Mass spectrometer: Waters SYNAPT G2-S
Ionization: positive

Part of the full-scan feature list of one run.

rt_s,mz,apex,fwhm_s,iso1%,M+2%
97,339.344,1.4e3,5,-,-
98,232.889,2.7e3,37,-,-
98,907.348,1.9e3,36,-,-
98,400.271,1.8e3,23,-,-
98,481.818,1.6e3,5,-,-
99,584.808,2.3e3,33,-,-
99,492.884,1.9e3,6,-,-
99,603.532,1.7e3,7,-,-
100,282.204,1.8e3,14,-,-
100,143.997,1.6e3,6,-,-
101,301.075,1.7e3,16,-,-
101,212.919,1.7e3,23,-,-
102,831.568,2.4e3,36,-,-
102,532.794,2.2e3,41,-,-
102,896.537,1.8e3,43,-,-
102,355.070,1.7e3,16,-,-
102,236.172,1.7e3,23,-,-
102,338.907,1.5e3,17,-,-
103,395.252,1.9e3,13,-,-
103,130.033,1.5e3,26,-,-
106,240.884,3.2e3,20,-,-
106,194.990,1.9e3,17,-,-
106,264.872,1.8e3,25,-,-
108,193.122,1.7e3,13,-,-
108,302.855,1.7e3,13,-,-
108,132.102,1.6e3,11,-,-
109,311.891,1.9e3,10,-,-
110,400.270,1.8e3,10,-,-
110,224.956,1.7e3,24,-,-
111,805.554,1.7e3,16,-,-
111,576.474,1.6e3,13,-,-
112,105.070,1.5e3,10,-,-
113,404.854,1.7e3,16,-,-
113,276.893,1.5e3,5,-,-
